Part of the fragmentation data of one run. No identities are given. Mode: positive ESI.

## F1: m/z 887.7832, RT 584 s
strong (>30%): 870.729 578.523 576.508 575.504
medium (5-30%): 614.486 577.520
weak (<5%): 852.720 613.487 604.538 602.526 590.484 574.493 313.277

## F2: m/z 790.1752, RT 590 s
strong (>30%): 551.509 492.520
medium (5-30%): 649.523 493.424 186.069 185.071 184.071
weak (<5%): 184.079

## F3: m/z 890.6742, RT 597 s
strong (>30%): 890.662 873.745 579.525 578.521 577.517
medium (5-30%): 617.516 603.536 591.496 575.500
weak (<5%): 855.730 616.499 602.527 581.556 340.292 313.276 102.129 88.113

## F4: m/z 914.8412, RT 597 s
strong (>30%): 603.535
medium (5-30%): 897.755 615.497 601.519 88.113

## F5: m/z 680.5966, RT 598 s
strong (>30%): 663.455 607.392 369.353
medium (5-30%): 663.569 551.326 495.265 439.207

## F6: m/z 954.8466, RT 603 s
strong (>30%): 954.842
medium (5-30%): 102.128
weak (<5%): 951.786 937.832 373.092 371.105 355.074 102.095

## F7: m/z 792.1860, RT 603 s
strong (>30%): 774.770 519.447 495.452 493.417 492.510
medium (5-30%): 547.472 521.469 521.438 130.156

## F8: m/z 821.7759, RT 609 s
strong (>30%): 576.509 575.505 550.493 548.478 547.474 524.477 523.473 522.462
medium (5-30%): 804.714 604.540 578.523 577.522 552.506 551.503 549.487 521.460
weak (<5%): 520.447 313.275

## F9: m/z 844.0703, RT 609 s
strong (>30%): 825.820 577.525 547.473
medium (5-30%): 605.556 601.513 575.477 549.488 545.477 544.557 233.193

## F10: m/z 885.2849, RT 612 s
strong (>30%): 885.295 867.840 866.839 564.507 563.503
medium (5-30%): 877.730 868.749 867.747 625.515 613.893 612.888 611.508 599.504 586.588 585.484 581.839 580.832 264.269

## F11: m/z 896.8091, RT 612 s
strong (>30%): 879.749 623.507 577.522 575.507 551.506
medium (5-30%): 625.521 599.505 597.490 549.490 313.275 311.239
weak (<5%): 893.917 601.521 339.291 293.227 287.237 285.223 267.212

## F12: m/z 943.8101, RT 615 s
strong (>30%): 88.113
medium (5-30%): 877.727 641.512 89.115 89.072
weak (<5%): 928.745 926.828 639.504 632.566 325.217

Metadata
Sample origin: Homo sapiens
Sample: clinical group: pre-diabetic; method: reversed-phase LC-MS positive mode QTOF; neuropathy: absent; material: plasma
Project: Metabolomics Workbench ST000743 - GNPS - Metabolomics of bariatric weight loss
